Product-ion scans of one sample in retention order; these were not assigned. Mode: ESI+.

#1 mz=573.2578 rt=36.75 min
DOMINANT [above 50% of base peak]:
573.256
MAJOR [15-50%]:
343.140
MINOR [4-15%]:
271.117, 344.142, 501.238, 502.239
TRACE [below 4%]:
109.101, 123.117, 145.098, 146.109, 149.134, 155.142, 171.133, 221.092, 253.102, 272.120, 279.228, 325.126, 345.145, 457.206, 485.197, 503.255

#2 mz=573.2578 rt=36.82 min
DOMINANT [above 50% of base peak]:
573.257
MAJOR [15-50%]:
343.139
MINOR [4-15%]:
271.118, 501.234, 502.238
TRACE [below 4%]:
100.049, 109.062, 109.101, 121.100, 123.119, 133.076, 139.076, 215.142, 253.099, 269.145, 325.134, 344.142, 413.181, 457.206, 485.197, 486.199, 503.241

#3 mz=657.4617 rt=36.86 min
DOMINANT [above 50% of base peak]:
657.461
TRACE [below 4%]:
101.063, 113.056, 117.058, 133.085, 139.075, 151.106, 175.112, 177.082, 183.118, 211.111, 215.136, 261.174, 281.239, 309.272, 341.208, 375.207, 399.258, 461.228, 469.285

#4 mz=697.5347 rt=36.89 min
DOMINANT [above 50% of base peak]:
309.281, 310.285
MAJOR [15-50%]:
311.292
MINOR [4-15%]:
133.086, 312.297
TRACE [below 4%]:
109.099, 117.090, 121.102, 123.115, 331.210

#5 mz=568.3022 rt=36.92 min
DOMINANT [above 50% of base peak]:
100.048
MINOR [4-15%]:
101.051, 133.098, 199.133
TRACE [below 4%]:
107.086, 113.056, 123.118, 151.147, 173.092, 187.094, 215.125, 261.123, 311.290, 320.211

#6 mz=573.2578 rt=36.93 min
DOMINANT [above 50% of base peak]:
573.256
MAJOR [15-50%]:
343.141
MINOR [4-15%]:
271.119, 344.144, 501.236, 502.244
TRACE [below 4%]:
100.050, 113.060, 121.101, 157.115, 193.036, 197.122, 199.097, 235.144, 253.109, 272.118, 289.132, 325.127, 345.144, 413.182, 457.216, 485.194

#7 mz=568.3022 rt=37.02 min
DOMINANT [above 50% of base peak]:
100.048
MINOR [4-15%]:
101.052, 117.054, 133.085
TRACE [below 4%]:
114.065, 123.119, 143.072, 147.080, 215.128, 216.134, 247.141, 252.151, 287.145, 311.296

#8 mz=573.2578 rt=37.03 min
DOMINANT [above 50% of base peak]:
573.256
MAJOR [15-50%]:
343.139, 501.232
MINOR [4-15%]:
271.119, 344.145
TRACE [below 4%]:
107.085, 109.095, 115.022, 117.092, 121.102, 123.079, 253.109, 255.226, 259.203, 265.149, 271.215, 272.117, 283.257, 325.124, 396.153, 502.237, 503.239

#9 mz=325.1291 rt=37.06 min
DOMINANT [above 50% of base peak]:
107.047, 107.085, 123.062, 126.883, 133.086, 151.024, 241.066, 241.143
MAJOR [15-50%]:
101.020, 112.038, 121.100, 124.993, 134.957, 140.925, 145.008, 147.115, 152.009, 155.090, 165.065, 173.070, 185.091, 196.968

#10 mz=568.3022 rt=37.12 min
DOMINANT [above 50% of base peak]:
100.048
MINOR [4-15%]:
101.054, 287.150
TRACE [below 4%]:
109.102, 112.048, 117.057, 143.074, 167.053, 173.134, 215.129, 239.152, 312.295

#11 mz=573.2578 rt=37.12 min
DOMINANT [above 50% of base peak]:
573.257
MAJOR [15-50%]:
343.141, 501.235
MINOR [4-15%]:
271.118, 344.147, 502.242
TRACE [below 4%]:
109.103, 173.062, 181.038, 216.996, 253.106, 272.120, 279.208, 284.954, 325.130, 326.127, 343.240, 345.144, 413.182, 429.221, 485.209, 503.245

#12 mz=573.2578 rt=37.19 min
DOMINANT [above 50% of base peak]:
573.257
MAJOR [15-50%]:
343.140
MINOR [4-15%]:
344.142, 501.236
TRACE [below 4%]:
109.102, 119.083, 121.101, 131.088, 137.095, 137.134, 209.110, 253.107, 263.044, 271.118, 289.115, 325.125, 329.179, 388.101, 413.183, 485.207, 502.252, 503.237

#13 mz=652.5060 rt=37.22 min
DOMINANT [above 50% of base peak]:
309.282
MAJOR [15-50%]:
310.284, 311.294
MINOR [4-15%]:
109.103, 133.087
TRACE [below 4%]:
146.087

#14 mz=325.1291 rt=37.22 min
DOMINANT [above 50% of base peak]:
105.067, 111.030, 124.940, 126.880, 139.914, 170.871
MAJOR [15-50%]:
101.007, 109.095, 110.978, 120.039, 123.113, 125.874, 128.104, 135.117, 153.038, 159.062, 181.914, 198.133, 219.113, 233.100, 264.152, 310.202

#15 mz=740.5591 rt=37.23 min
DOMINANT [above 50% of base peak]:
309.281
MAJOR [15-50%]:
310.283, 311.290
MINOR [4-15%]:
133.091
TRACE [below 4%]:
109.102, 121.063, 123.114, 130.093, 137.055, 161.130, 191.103, 205.189, 229.200, 274.169, 310.208, 375.081, 379.179, 472.182, 591.745, 668.557, 701.244

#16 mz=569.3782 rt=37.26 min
DOMINANT [above 50% of base peak]:
100.049
MAJOR [15-50%]:
101.050
MINOR [4-15%]:
107.085, 287.149
TRACE [below 4%]:
109.102, 123.118, 139.079, 145.014, 159.117, 165.163, 191.072, 193.100, 227.201, 253.099, 311.298, 338.193, 343.144, 357.268, 366.146, 373.188, 391.221, 501.228

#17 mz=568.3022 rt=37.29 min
DOMINANT [above 50% of base peak]:
100.048
MAJOR [15-50%]:
287.150
MINOR [4-15%]:
101.056, 109.105, 143.073, 189.040, 214.915, 311.298, 325.133
TRACE [below 4%]:
107.085, 119.084, 122.030, 127.079, 137.090, 144.078, 189.106, 217.096, 305.142, 309.286, 310.279, 373.153, 476.302

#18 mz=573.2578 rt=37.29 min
DOMINANT [above 50% of base peak]:
573.257
MAJOR [15-50%]:
343.140
MINOR [4-15%]:
271.118, 344.139, 501.234
TRACE [below 4%]:
119.085, 147.027, 169.021, 181.127, 197.085, 253.108, 263.136, 272.118, 281.057, 282.948, 325.127, 345.150, 381.220, 383.764, 455.104, 485.207, 502.238

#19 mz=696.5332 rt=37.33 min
DOMINANT [above 50% of base peak]:
309.282
MAJOR [15-50%]:
310.285, 311.296
MINOR [4-15%]:
133.088, 312.300
TRACE [below 4%]:
121.099

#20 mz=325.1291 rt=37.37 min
DOMINANT [above 50% of base peak]:
107.087, 127.874, 139.917, 159.112
MAJOR [15-50%]:
105.017, 106.075, 109.100, 119.085, 121.097, 123.081, 126.874, 134.110, 165.082, 167.096, 170.872, 171.079, 181.921, 190.850, 191.107, 217.124, 231.054, 303.205

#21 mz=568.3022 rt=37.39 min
DOMINANT [above 50% of base peak]:
100.048
MINOR [4-15%]:
101.052, 287.144
TRACE [below 4%]:
102.055, 109.108, 121.955, 143.069, 167.111, 227.149, 351.134, 525.368

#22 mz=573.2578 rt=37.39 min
DOMINANT [above 50% of base peak]:
573.257
MAJOR [15-50%]:
343.140
MINOR [4-15%]:
271.118, 344.141, 501.236, 502.233
TRACE [below 4%]:
115.040, 131.082, 145.097, 205.120, 212.141, 214.919, 246.194, 253.111, 272.117, 300.079, 318.212, 325.129, 357.056, 485.205, 503.236, 535.414

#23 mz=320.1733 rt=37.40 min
DOMINANT [above 50% of base peak]:
100.049, 101.048
MAJOR [15-50%]:
104.906, 105.067, 109.025, 112.896, 119.049, 119.083, 121.031, 125.055, 128.064, 136.104, 141.066, 149.017, 158.979, 168.874, 180.162, 189.920, 201.165, 217.052, 250.081, 250.251

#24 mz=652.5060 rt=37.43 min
DOMINANT [above 50% of base peak]:
309.282
MAJOR [15-50%]:
310.284, 311.297
MINOR [4-15%]:
312.300
TRACE [below 4%]:
121.100, 133.087

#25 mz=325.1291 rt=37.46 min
DOMINANT [above 50% of base peak]:
100.931, 102.085, 121.067, 123.026, 138.968, 139.920, 171.862, 185.008, 185.096, 299.158
MAJOR [15-50%]:
104.934, 108.963, 109.959, 110.074, 113.010, 119.082, 128.923, 146.929, 160.909, 170.863, 193.102, 269.880

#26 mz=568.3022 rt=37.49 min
DOMINANT [above 50% of base peak]:
100.048
MAJOR [15-50%]:
101.047
MINOR [4-15%]:
143.072
TRACE [below 4%]:
105.071, 121.070, 135.112, 137.135, 145.088, 173.130, 177.054, 197.131, 199.141, 209.140, 260.870, 263.150, 271.051, 275.865, 287.157, 297.985, 340.968, 405.151, 423.857

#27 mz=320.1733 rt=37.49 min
DOMINANT [above 50% of base peak]:
100.047
MAJOR [15-50%]:
101.045, 113.064, 123.010, 123.076, 140.957, 149.024, 168.077
MINOR [4-15%]:
102.912, 112.959, 118.028, 121.951, 122.948, 125.055, 126.067, 127.056, 128.966, 130.961, 142.081, 146.013, 149.892, 186.045

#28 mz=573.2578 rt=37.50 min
DOMINANT [above 50% of base peak]:
573.257
MAJOR [15-50%]:
343.138
MINOR [4-15%]:
271.121, 344.146, 485.201, 501.232, 502.240
TRACE [below 4%]:
109.026, 109.106, 153.016, 198.970, 206.975, 224.098, 245.115, 253.093, 269.165, 272.122, 275.203, 278.106, 325.129, 429.217, 557.411

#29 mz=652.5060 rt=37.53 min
DOMINANT [above 50% of base peak]:
309.282
MAJOR [15-50%]:
310.285, 311.295
MINOR [4-15%]:
133.086, 312.302
TRACE [below 4%]:
107.084, 109.101, 147.112, 161.135, 239.145, 425.733, 548.698

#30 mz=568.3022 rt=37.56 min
DOMINANT [above 50% of base peak]:
100.048
MINOR [4-15%]:
101.051, 143.069
TRACE [below 4%]:
109.103, 111.043, 126.060, 136.123, 152.002, 163.150, 171.100, 207.114, 243.979, 261.165, 277.087, 287.150, 295.193, 319.003

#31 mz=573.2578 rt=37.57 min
DOMINANT [above 50% of base peak]:
573.256
MAJOR [15-50%]:
343.138
MINOR [4-15%]:
344.141, 501.232
TRACE [below 4%]:
101.052, 123.116, 176.991, 199.108, 200.157, 224.942, 251.182, 271.119, 299.854, 300.941, 313.868, 325.121, 326.134, 353.151, 485.232, 502.245, 535.406, 557.235

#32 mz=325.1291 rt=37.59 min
DOMINANT [above 50% of base peak]:
105.047, 115.007, 115.966, 128.061, 131.089, 139.915, 154.876, 198.986
MAJOR [15-50%]:
106.059, 109.104, 114.965, 121.107, 122.109, 126.876, 129.021, 137.958, 159.118, 190.919, 192.964, 198.074, 206.890, 280.024

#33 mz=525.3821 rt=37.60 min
DOMINANT [above 50% of base peak]:
107.087, 187.108, 199.113
MAJOR [15-50%]:
101.043, 111.080, 112.116, 153.984, 171.094, 177.112, 179.142, 182.079, 221.878, 223.100, 246.942, 325.128, 331.834, 335.157, 352.130, 357.177, 379.145, 410.225, 451.239

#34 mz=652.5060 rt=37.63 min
DOMINANT [above 50% of base peak]:
309.281
MAJOR [15-50%]:
310.285, 311.293
MINOR [4-15%]:
133.089
TRACE [below 4%]:
122.103, 135.118, 147.113, 193.186, 353.297

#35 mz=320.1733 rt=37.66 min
DOMINANT [above 50% of base peak]:
100.048
MAJOR [15-50%]:
102.962, 108.079, 133.035, 140.952, 142.123, 143.085, 148.842, 160.967, 178.940, 185.057, 188.918
MINOR [4-15%]:
118.992, 130.945, 133.058, 139.002, 149.120, 161.089, 178.028, 185.130, 187.933, 311.182

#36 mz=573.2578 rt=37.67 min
DOMINANT [above 50% of base peak]:
573.258
MAJOR [15-50%]:
343.134
MINOR [4-15%]:
143.101, 201.158, 344.134, 501.242, 502.236
TRACE [below 4%]:
179.081, 199.090, 211.109, 229.137, 265.107, 271.129, 295.173, 312.878, 325.124, 326.116, 345.156, 398.671, 457.218, 482.265, 485.206

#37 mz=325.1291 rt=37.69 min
DOMINANT [above 50% of base peak]:
120.097, 128.870, 150.968, 160.956, 160.995, 163.925, 178.948, 180.896, 184.905, 186.960, 202.913, 227.127
MAJOR [15-50%]:
101.023, 113.058, 119.086, 121.099, 123.082, 152.988, 153.906, 162.927, 171.860, 220.927

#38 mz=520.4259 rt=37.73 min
DOMINANT [above 50% of base peak]:
309.282
MAJOR [15-50%]:
310.288
MINOR [4-15%]:
109.100, 111.116, 123.119, 184.067, 207.030, 233.041, 270.276, 311.291
TRACE [below 4%]:
120.046, 131.088, 139.077, 169.104, 180.113, 183.065, 183.133, 205.172, 209.088, 231.067, 281.047, 377.171

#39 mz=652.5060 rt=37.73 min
DOMINANT [above 50% of base peak]:
309.282
MAJOR [15-50%]:
310.278, 311.296
MINOR [4-15%]:
107.085, 133.088, 159.090, 373.166
TRACE [below 4%]:
111.114, 125.125, 187.107, 284.981, 285.134, 297.293, 312.310, 326.286, 336.134, 346.813, 416.831, 471.080, 597.252, 613.350

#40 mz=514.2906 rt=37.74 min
DOMINANT [above 50% of base peak]:
100.048, 117.054, 173.133, 377.218
MAJOR [15-50%]:
106.949, 123.075, 135.038, 177.010, 188.920, 197.124, 207.115, 215.184, 259.218, 260.882, 288.918, 313.994, 324.805, 354.814, 362.017, 384.844, 397.165, 398.235

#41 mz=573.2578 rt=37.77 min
DOMINANT [above 50% of base peak]:
573.252
MAJOR [15-50%]:
343.138
MINOR [4-15%]:
135.106, 178.990, 185.138, 344.141, 501.231
TRACE [below 4%]:
109.097, 119.084, 124.946, 172.094, 194.158, 213.112, 243.976, 250.892, 251.005, 253.107, 265.141, 302.090, 326.140, 501.870, 529.290

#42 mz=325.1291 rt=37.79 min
DOMINANT [above 50% of base peak]:
104.960, 109.103, 122.936, 143.922, 144.921, 152.953, 155.898, 165.066, 182.897, 202.910, 246.868
MAJOR [15-50%]:
107.081, 128.949, 134.958, 168.861, 170.864, 173.931, 190.920, 239.073, 244.888, 245.192, 262.888

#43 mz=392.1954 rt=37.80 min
DOMINANT [above 50% of base peak]:
100.045, 100.966, 136.062, 150.028
MAJOR [15-50%]:
109.067, 137.091, 148.972, 149.020, 154.971, 179.010, 180.072, 181.150, 192.857, 200.898, 202.906, 214.929, 218.941, 220.973, 244.876, 256.838, 257.039, 276.885

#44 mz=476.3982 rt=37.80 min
DOMINANT [above 50% of base peak]:
309.285
MAJOR [15-50%]:
156.898, 209.081
MINOR [4-15%]:
101.056, 105.068, 109.094, 122.106, 133.093, 159.020, 173.003, 185.148, 219.948, 228.923, 230.129, 272.912, 274.932, 277.110, 282.905, 300.880, 310.284, 417.114, 446.836

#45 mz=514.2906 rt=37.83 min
DOMINANT [above 50% of base peak]:
100.047, 100.072, 259.134, 360.095
MAJOR [15-50%]:
135.106, 159.123, 171.146, 172.101, 213.155, 232.208, 301.225, 309.769, 311.060, 312.190, 341.195, 344.014, 355.219, 360.870, 365.144, 371.736, 382.846, 417.919

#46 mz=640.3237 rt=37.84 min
DOMINANT [above 50% of base peak]:
100.047, 130.081, 132.079, 136.070, 284.262, 343.206
MAJOR [15-50%]:
101.071, 113.058, 165.084, 189.089, 189.127, 200.136, 220.919, 241.072, 257.087, 259.123, 303.178, 307.103, 312.924, 325.121, 365.124, 504.793

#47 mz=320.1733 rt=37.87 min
DOMINANT [above 50% of base peak]:
100.046, 102.946, 146.937
MAJOR [15-50%]:
100.929, 106.967, 107.084, 112.085, 125.059, 132.072, 134.923, 136.927, 148.836, 150.930, 150.980, 156.952, 162.906, 162.936, 174.960, 176.950, 182.926, 198.926, 202.913

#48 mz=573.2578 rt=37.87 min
DOMINANT [above 50% of base peak]:
573.259
MAJOR [15-50%]:
343.136
MINOR [4-15%]:
109.095, 123.046, 131.073, 142.075, 147.077, 171.116, 195.064, 195.142, 214.125, 241.110, 253.097, 265.149, 311.182, 376.452, 409.693, 409.887, 485.186, 501.231, 502.233
TRACE [below 4%]:
411.196

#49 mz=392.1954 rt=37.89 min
DOMINANT [above 50% of base peak]:
100.049, 171.022, 209.946, 227.035, 242.892
MAJOR [15-50%]:
109.101, 111.981, 115.008, 121.073, 138.969, 149.020, 150.053, 176.160, 188.925, 205.092, 220.921, 258.868, 260.832, 272.946, 273.837, 292.840, 309.834

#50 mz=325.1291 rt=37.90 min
DOMINANT [above 50% of base peak]:
160.970, 164.970, 202.910
MAJOR [15-50%]:
105.966, 114.994, 116.965, 121.098, 121.962, 122.958, 134.970, 137.928, 151.924, 156.080, 159.084, 166.956, 220.922, 221.881, 262.882
MINOR [4-15%]:
104.950, 123.082, 172.860, 180.900

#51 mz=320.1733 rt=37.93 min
DOMINANT [above 50% of base peak]:
202.912
MAJOR [15-50%]:
100.046, 100.967, 125.057, 128.059, 140.954, 156.958, 160.958, 173.885
MINOR [4-15%]:
111.041, 119.088, 130.951, 136.046, 142.947, 166.944, 173.970, 184.907, 188.907, 198.903, 200.929, 202.027, 220.918

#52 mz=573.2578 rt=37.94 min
DOMINANT [above 50% of base peak]:
573.259
MINOR [4-15%]:
120.081, 125.002, 131.049, 139.006, 159.100, 169.096, 173.126, 195.030, 231.125, 271.106, 307.166, 310.285, 340.868, 343.141, 344.167, 373.892, 382.788, 454.099, 533.460, 535.442, 536.382

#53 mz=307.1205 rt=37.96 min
DOMINANT [above 50% of base peak]:
189.054, 202.028
MAJOR [15-50%]:
111.972, 120.916, 126.943, 130.954, 133.063, 146.934, 158.074, 161.060, 173.087, 184.905, 202.911, 203.026, 217.046
MINOR [4-15%]:
118.921, 128.945, 146.032, 160.049, 177.071, 211.089, 244.883

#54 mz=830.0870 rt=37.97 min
DOMINANT [above 50% of base peak]:
110.073, 120.082, 129.101, 136.077
MAJOR [15-50%]:
101.067, 137.080, 141.064, 199.119, 225.108, 233.124, 245.122, 249.128, 259.143, 267.113, 274.079, 351.143, 361.209, 433.218, 435.210, 524.282, 552.281, 758.455

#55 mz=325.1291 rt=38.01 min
DOMINANT [above 50% of base peak]:
202.911
MAJOR [15-50%]:
131.942, 143.086, 159.924, 176.904, 200.925, 220.915, 244.882
MINOR [4-15%]:
110.028, 134.893, 156.961, 161.989, 168.933, 172.067, 184.916, 188.894, 196.964, 203.105, 224.873, 300.825, 317.724
TRACE [below 4%]:
139.823

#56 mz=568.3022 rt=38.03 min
DOMINANT [above 50% of base peak]:
100.047
MAJOR [15-50%]:
110.078, 136.063, 142.989, 158.050, 429.816, 519.155
MINOR [4-15%]:
100.116, 113.056, 113.083, 141.065, 155.013, 172.086, 181.781, 291.328, 364.439, 394.817, 434.803, 494.328, 525.441, 539.365, 561.411

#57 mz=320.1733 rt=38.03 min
DOMINANT [above 50% of base peak]:
128.941, 152.071, 157.957, 180.925, 198.932
MAJOR [15-50%]:
100.053, 109.064, 111.084, 112.968, 115.068, 125.064, 130.957, 139.949, 165.070, 179.923, 186.912, 194.915, 196.969, 200.928, 201.891, 202.905, 242.889

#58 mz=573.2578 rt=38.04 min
DOMINANT [above 50% of base peak]:
573.257
MAJOR [15-50%]:
501.234
MINOR [4-15%]:
124.960, 157.099, 197.088, 238.110, 283.257, 300.786, 343.139, 358.905, 362.808, 366.784, 378.944, 438.416, 462.566
TRACE [below 4%]:
173.121, 185.172, 255.284, 372.753, 407.731, 448.072, 471.349

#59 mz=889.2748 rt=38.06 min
DOMINANT [above 50% of base peak]:
138.054, 194.137, 230.180, 429.072, 462.239, 527.973, 832.754, 844.982
MAJOR [15-50%]:
110.073, 141.101, 147.112, 152.079, 155.114, 209.074, 436.174, 479.225, 554.825, 555.830, 575.304, 779.386, 800.846, 848.387

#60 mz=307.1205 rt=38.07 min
DOMINANT [above 50% of base peak]:
160.058, 182.922, 202.911, 217.047, 244.869
MAJOR [15-50%]:
103.053, 105.068, 118.035, 130.961, 131.043, 140.958, 143.926, 152.916, 156.969, 160.915, 160.960, 174.036, 200.932, 207.013, 228.886, 229.048
MINOR [4-15%]:
133.064

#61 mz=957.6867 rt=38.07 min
DOMINANT [above 50% of base peak]:
110.073, 129.100, 136.074, 226.158
MAJOR [15-50%]:
160.092, 169.067, 170.059, 199.177, 261.127, 264.173, 265.111, 359.205, 466.296, 483.205, 529.210, 738.886, 782.390, 833.027, 898.495, 899.746, 941.473, 951.552

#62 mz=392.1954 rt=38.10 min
DOMINANT [above 50% of base peak]:
133.109, 136.067, 150.055, 214.935, 258.914, 274.840
MAJOR [15-50%]:
175.019, 178.964, 195.975, 204.857, 214.851, 220.915, 230.915, 240.886, 242.894, 271.883, 276.836, 288.888, 330.100, 388.228
MINOR [4-15%]:
202.201, 243.886

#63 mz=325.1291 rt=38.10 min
DOMINANT [above 50% of base peak]:
202.910, 220.923
MAJOR [15-50%]:
114.955, 134.964, 140.913, 150.965, 162.934, 170.867, 262.885
MINOR [4-15%]:
120.953, 142.947, 155.891, 156.866, 157.029, 167.102, 172.859, 184.902, 204.932, 206.834, 220.868, 244.885, 264.887

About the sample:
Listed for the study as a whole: Human, Rat, Mouse, Monkey
Instrument: 6530 QTOF/MS
Material: liver microsomes
Time: 4 h
Data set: sildenafil citrate in vitro metabolism data at human, rat, mouse, monkey, dog microsome
MassIVE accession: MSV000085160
